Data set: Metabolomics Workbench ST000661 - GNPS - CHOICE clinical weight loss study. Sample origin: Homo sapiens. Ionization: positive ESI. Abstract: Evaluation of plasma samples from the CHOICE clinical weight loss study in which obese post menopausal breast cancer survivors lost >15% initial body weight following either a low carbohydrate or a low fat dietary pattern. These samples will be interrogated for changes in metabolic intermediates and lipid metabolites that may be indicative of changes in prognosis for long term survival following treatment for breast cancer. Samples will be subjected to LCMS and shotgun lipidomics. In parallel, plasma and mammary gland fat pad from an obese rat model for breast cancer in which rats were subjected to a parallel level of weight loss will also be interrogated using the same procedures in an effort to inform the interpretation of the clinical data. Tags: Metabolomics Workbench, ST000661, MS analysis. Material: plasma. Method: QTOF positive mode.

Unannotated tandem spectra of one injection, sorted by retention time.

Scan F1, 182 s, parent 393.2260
# Ion m/z, INTENSITY
97.0724, 26
113.1354, 113
115.0819, 86
149.0239, 1000
167.0333, 34
195.0414, 149
199.1558, 151
232.9828, 41
310.9836, 47
376.2579, 543

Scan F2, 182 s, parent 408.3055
# Ion m/z, INTENSITY
59.0677, 62
81.0223, 110
94.0286, 131
116.9701, 88
149.0207, 33
195.0347, 227
214.1558, 356
221.1711, 403
250.1764, 1000
266.1725, 243
362.3000, 206
406.2949, 164
408.3044, 738

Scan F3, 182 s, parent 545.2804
# Ion m/z, INTENSITY
144.9582, 27
165.0292, 35
183.0408, 185
229.0016, 367
379.1038, 102
435.1707, 1000
545.2734, 318

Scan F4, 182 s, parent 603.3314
# Ion m/z, INTENSITY
59.0617, 32
59.0709, 43
59.0785, 19
195.0402, 80
229.0101, 93
435.1695, 154
545.2886, 67
603.3297, 1000

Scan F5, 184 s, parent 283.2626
# Ion m/z, INTENSITY
57.0758, 78
59.0630, 106
67.0587, 56
69.0737, 429
71.0978, 116
80.9734, 124
81.0690, 248
97.0669, 203
107.0836, 285
114.9621, 874
121.0955, 151
135.1210, 394
149.1354, 672
153.1239, 340
163.1499, 263
167.1428, 267
171.0333, 495
181.1592, 93
191.1782, 285
224.1110, 515
227.0867, 518
247.2487, 973
265.2519, 1000

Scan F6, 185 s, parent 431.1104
# Ion m/z, INTENSITY
116.9673, 168
134.9773, 70
134.9883, 24
152.9904, 15
195.0363, 592
217.0053, 14
237.0832, 1000

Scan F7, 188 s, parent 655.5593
# Ion m/z, INTENSITY
59.0637, 127
59.0885, 6
165.0314, 15
217.0106, 10
311.1806, 13
357.1096, 9
393.0962, 42
451.1412, 10
461.3432, 30
470.1548, 5
521.2388, 16
526.1764, 24
526.2068, 19
581.2294, 41
582.2472, 205
582.2869, 87
595.2841, 23
595.3168, 17
637.3392, 72
637.4251, 12
638.3060, 378
638.3356, 313
638.3942, 30
655.5623, 1000

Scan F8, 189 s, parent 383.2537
# Ion m/z, INTENSITY
98.9761, 11
309.1975, 19
322.2314, 25
323.2260, 1000
323.2632, 25
324.2276, 40
341.2354, 59
341.2490, 20
359.2459, 20
383.2575, 536

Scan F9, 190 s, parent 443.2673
# Ion m/z, INTENSITY
309.2101, 1000
309.8254, 15
323.2244, 171
327.2251, 79
365.2342, 11
383.2520, 95
383.2834, 17
443.2670, 764

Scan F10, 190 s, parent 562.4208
# Ion m/z, INTENSITY
104.1085, 64
124.9997, 10
184.0723, 58
184.0909, 17
217.0178, 902
218.0202, 241
219.2050, 9
367.2819, 15
368.2869, 63
400.1765, 29
443.2800, 13
502.2781, 136
503.2582, 14
520.2891, 41
521.2435, 53
526.1685, 14
560.6401, 11
562.4222, 1000

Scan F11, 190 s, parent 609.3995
# Ion m/z, INTENSITY
165.0919, 28
166.0994, 21
167.0675, 31
167.0789, 13
167.1026, 13
264.9079, 48
303.0768, 29
303.1000, 29
323.2223, 12
415.1683, 22
415.2090, 1000
431.3907, 34
432.3916, 27
433.3637, 113
433.3836, 21
433.3992, 60
499.1600, 15
549.2374, 31
591.3553, 16
592.3539, 16
609.4063, 463

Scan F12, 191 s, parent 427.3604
# Ion m/z, INTENSITY
82.9489, 74
127.0218, 83
127.0277, 92
146.8684, 99
148.8908, 100
165.0910, 42
175.0432, 1000
175.0663, 83
217.0142, 233
232.9900, 562
261.1093, 79
293.2336, 493
307.2481, 911
308.2679, 115
324.2312, 88
325.2187, 59
325.2573, 132
326.2239, 191
327.2187, 266
327.2762, 89
327.3157, 59
353.2610, 123
367.2721, 266
367.3076, 94
367.3203, 234
368.3303, 63
409.2814, 66
409.3000, 99

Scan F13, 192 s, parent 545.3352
# Ion m/z, INTENSITY
98.9419, 31
140.9913, 24
158.9977, 19
200.0423, 76
201.0437, 1000
219.0515, 23
239.0036, 32
295.2238, 53
351.3082, 232
427.0012, 32
448.9857, 22
485.2963, 23
545.3353, 759

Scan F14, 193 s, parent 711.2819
# Ion m/z, INTENSITY
146.8760, 17
232.9829, 56
324.9090, 100
342.9189, 13
367.2807, 21
425.6504, 18
425.6837, 20
427.0108, 1000
445.0222, 92
711.2838, 882

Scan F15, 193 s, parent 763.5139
# Ion m/z, INTENSITY
309.2107, 168
327.2195, 27
365.2343, 6
383.2466, 91
401.2568, 109
419.2239, 84
475.2953, 18
579.4616, 10
579.4880, 7
580.4100, 18
635.4893, 116
651.4177, 5
651.5042, 5
653.5024, 195
690.4568, 7
703.3203, 7
703.3970, 11
727.5394, 261
761.0637, 7
763.5153, 1000

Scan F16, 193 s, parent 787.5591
# Ion m/z, INTENSITY
184.0732, 9
309.2102, 233
327.2222, 12
365.2305, 12
383.2453, 73
401.2549, 42
425.2600, 13
443.2678, 831
445.3466, 9
461.2839, 12
475.2978, 10
635.4896, 67
653.5037, 74
667.5219, 25
695.5251, 15
705.4559, 9
727.5397, 338
785.0598, 9
787.5568, 1000

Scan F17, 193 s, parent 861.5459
# Ion m/z, INTENSITY
232.9843, 39
309.2075, 10
325.0287, 62
443.2702, 14
503.2392, 282
515.3385, 7
517.2505, 108
517.3082, 21
517.3472, 11
517.3676, 10
521.2472, 13
559.2552, 7
575.4547, 17
577.2762, 605
765.4818, 51
801.4064, 20
801.4470, 14
802.4875, 12
825.4737, 26
831.4435, 12
843.5486, 14
861.5455, 1000

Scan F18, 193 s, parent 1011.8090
# Ion m/z, INTENSITY
309.2104, 49
383.2482, 22
401.2553, 11
635.4955, 25
653.5043, 33
667.5181, 945
727.5360, 115
1011.8099, 1000

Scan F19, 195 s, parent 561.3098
# Ion m/z, INTENSITY
217.0180, 1000
307.2472, 48
367.2844, 74
367.3061, 32
451.1470, 47
501.2718, 258
501.2944, 98
519.2668, 25
520.2702, 25
561.3104, 364

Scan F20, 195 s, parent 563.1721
# Ion m/z, INTENSITY
75.0007, 7
117.0119, 185
147.0240, 6
369.0479, 43
371.0498, 14
417.1465, 10
481.2121, 11
522.2589, 6
533.1564, 171
563.1724, 1000

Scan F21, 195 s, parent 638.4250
# Ion m/z, INTENSITY
59.0644, 254
59.0727, 66
232.9860, 30
517.2565, 22
518.2647, 135
526.1956, 102
582.1994, 36
582.2553, 276
638.4239, 1000

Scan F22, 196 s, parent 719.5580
# Ion m/z, INTENSITY
184.0729, 459
525.3873, 43
719.5526, 1000

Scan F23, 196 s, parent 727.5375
# Ion m/z, INTENSITY
309.2060, 129
323.2265, 152
327.2365, 95
383.2411, 34
442.0126, 61
442.9897, 111
443.2599, 80
544.3926, 14
544.4065, 41
607.4904, 216
667.5157, 1000
668.4047, 30
727.5420, 134

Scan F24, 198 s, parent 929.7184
# Ion m/z, INTENSITY
184.0709, 10
195.0407, 11
203.1461, 5
219.1757, 27
541.3651, 9
645.3528, 14
735.3401, 21
735.4157, 10
735.4446, 126
735.4874, 15
735.5200, 10
809.4449, 22
825.5074, 25
869.4195, 28
869.4592, 11
869.4799, 17
869.5235, 11
869.5672, 6
869.6141, 56
899.6625, 11
911.5037, 17
912.5708, 11
929.7153, 1000

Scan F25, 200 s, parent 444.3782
# Ion m/z, INTENSITY
59.0645, 530
250.1155, 20
250.1740, 80
263.2827, 41
323.2389, 182
324.2294, 239
343.2278, 94
384.2502, 37
384.2866, 74
403.1051, 76
409.3614, 51
444.3787, 1000

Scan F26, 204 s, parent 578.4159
# Ion m/z, INTENSITY
104.1081, 43
184.0718, 169
258.1057, 15
560.3972, 101
560.4677, 169
578.4149, 1000

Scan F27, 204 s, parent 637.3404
# Ion m/z, INTENSITY
165.0305, 21
173.0373, 6
239.0829, 7
241.0594, 9
297.1279, 23
353.1878, 108
469.1557, 7
525.2145, 53
581.2781, 166
637.3405, 1000

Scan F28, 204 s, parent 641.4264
# Ion m/z, INTENSITY
203.1437, 26
219.1743, 1000
353.1931, 64
624.3866, 68
624.4133, 11
641.4266, 693

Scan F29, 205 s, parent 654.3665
# Ion m/z, INTENSITY
165.0321, 17
353.1881, 56
525.2112, 59
581.2778, 119
635.2869, 10
637.3385, 1000
654.3678, 118

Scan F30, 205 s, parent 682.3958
# Ion m/z, INTENSITY
59.0659, 71
353.1896, 125
428.0147, 20
525.2381, 100
581.2810, 242
581.3024, 12
604.0567, 48
608.2595, 179
622.3600, 24
637.3420, 1000
659.3189, 50
680.2991, 114
682.3962, 688

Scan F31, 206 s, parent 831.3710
# Ion m/z, INTENSITY
116.9644, 11
152.9901, 5
195.0366, 271
442.0068, 14
525.2227, 10
581.2852, 30
617.9865, 34
619.0085, 64
637.0071, 29
637.3356, 266
637.4067, 10
813.0223, 30
813.0597, 18
831.3686, 1000

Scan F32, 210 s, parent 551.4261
# Ion m/z, INTENSITY
59.0631, 19
67.0555, 7
215.1759, 12
265.2166, 21
333.1945, 67
349.2449, 8
433.3661, 18
447.3498, 44
473.4370, 46
487.4506, 56
491.2656, 19
491.3392, 72
497.4278, 47
515.4368, 84
515.4608, 19
533.4529, 80
533.4810, 39
551.4273, 1000

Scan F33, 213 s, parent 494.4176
# Ion m/z, INTENSITY
85.0308, 37
195.0337, 11
477.3856, 106
494.4216, 1000

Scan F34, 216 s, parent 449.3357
# Ion m/z, INTENSITY
59.0643, 367
59.0775, 69
116.9678, 694
195.0357, 729
255.0020, 1000
431.0230, 774

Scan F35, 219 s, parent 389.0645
# Ion m/z, INTENSITY
116.9688, 344
134.9791, 45
152.9887, 26
195.0362, 1000
329.0060, 16
371.0535, 154
389.0644, 56

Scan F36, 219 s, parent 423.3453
# Ion m/z, INTENSITY
116.9687, 149
149.0191, 8
195.0356, 117
229.1703, 28
363.2649, 12
405.3341, 13
423.3433, 1000

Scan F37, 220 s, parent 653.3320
# Ion m/z, INTENSITY
273.0325, 26
329.1010, 112
352.9976, 62
369.1851, 81
385.1623, 30
409.0611, 130
447.1692, 52
485.0781, 41
485.1037, 36
541.1581, 437
541.1936, 31
597.2183, 1000
621.2993, 23
636.3306, 31
651.2374, 40

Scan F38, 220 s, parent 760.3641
# Ion m/z, INTENSITY
163.1111, 138
184.0728, 49
195.0406, 48
219.1749, 43
250.0860, 46
330.0021, 13
371.0451, 112
372.0549, 80
430.0672, 45
486.1360, 129
542.1890, 17
542.2054, 34
592.1789, 35
648.2427, 223
648.2790, 56
704.3069, 1000
704.3566, 77
760.3701, 845

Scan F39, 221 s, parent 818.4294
# Ion m/z, INTENSITY
59.0644, 25
59.0703, 6
184.0699, 5
818.4280, 1000

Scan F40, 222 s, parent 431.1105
# Ion m/z, INTENSITY
114.9492, 21
116.9690, 189
134.9795, 32
152.9921, 18
195.0371, 591
237.0826, 1000
431.1068, 77

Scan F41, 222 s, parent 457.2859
# Ion m/z, INTENSITY
289.1013, 457
323.2223, 104
323.2468, 12
337.2403, 97
345.1617, 357
345.1900, 25
401.2250, 1000
401.2530, 158
457.2832, 698

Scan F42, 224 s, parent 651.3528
# Ion m/z, INTENSITY
152.9902, 19
165.0305, 23
165.0903, 20
195.0350, 105
195.0606, 30
353.1833, 84
353.1983, 14
595.2928, 183
651.3562, 1000

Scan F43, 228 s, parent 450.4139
# Ion m/z, INTENSITY
59.0670, 96
60.0914, 29
89.0585, 47
116.9698, 34
125.0640, 28
127.0870, 28
133.0886, 230
151.0960, 345
195.0348, 349
256.1647, 100
256.1933, 60
267.0060, 41
329.3061, 113
347.3167, 1000
349.2424, 23
415.3509, 102
432.0442, 78
432.3991, 78
433.1591, 26
433.3821, 571
450.4162, 212

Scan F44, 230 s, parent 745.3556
# Ion m/z, INTENSITY
59.0662, 35
184.0759, 138
667.0298, 50
684.9971, 17
685.3774, 17
689.3882, 34
745.3556, 1000

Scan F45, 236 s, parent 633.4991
# Ion m/z, INTENSITY
116.9670, 81
134.9792, 14
152.9923, 27
184.0726, 442
184.0964, 42
195.0361, 1000
204.1253, 17
299.1364, 42
301.1239, 20
317.1118, 21
359.0576, 11
360.0728, 17
373.0956, 17
374.0921, 11
374.1106, 17
433.0859, 18
498.1415, 20
560.1749, 14
571.1743, 101
615.4753, 14
616.1762, 51
633.4933, 658

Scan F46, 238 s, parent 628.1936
# Ion m/z, INTENSITY
73.0521, 11
147.0685, 15
149.0458, 15
207.0295, 60
207.0359, 18
207.0556, 16
223.0627, 224
266.9973, 185
281.0527, 231
281.0668, 57
297.0844, 56
324.9836, 11
341.0209, 172
355.0699, 861
371.1026, 1000
389.1190, 37
429.0893, 173
434.0126, 26
445.1026, 46
445.1219, 275
445.1474, 13
593.1531, 193
611.1870, 46
628.1968, 862

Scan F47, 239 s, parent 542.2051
# Ion m/z, INTENSITY
135.0239, 49
223.0605, 16
238.0291, 194
284.0653, 9
294.0879, 201
322.1208, 161
354.0471, 83
378.1804, 101
378.1964, 17
486.1411, 89
486.1677, 35
542.2068, 1000

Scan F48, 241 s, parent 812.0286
# Ion m/z, INTENSITY
184.0829, 12
353.0409, 13
441.9842, 106
515.8979, 47
531.9052, 11
575.9660, 46
616.0701, 11
617.1875, 11
618.0059, 1000
751.7878, 13
752.0585, 13
812.0345, 323

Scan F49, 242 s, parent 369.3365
# Ion m/z, INTENSITY
59.0635, 79
71.0892, 47
85.0667, 335
95.0857, 18
267.2718, 273
327.0733, 67
352.2183, 70
369.3338, 1000

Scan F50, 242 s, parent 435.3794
# Ion m/z, INTENSITY
59.0660, 37
69.0743, 24
116.9671, 220
195.0363, 1000
229.0059, 44
314.9877, 515
315.0077, 103
352.2011, 55
417.3268, 178
417.3689, 712
435.3851, 141

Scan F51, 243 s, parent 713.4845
# Ion m/z, INTENSITY
163.1157, 123
219.1744, 238
472.2183, 50
528.2578, 63
530.4615, 349
551.4249, 65
653.1595, 282
654.4561, 153
713.4904, 1000
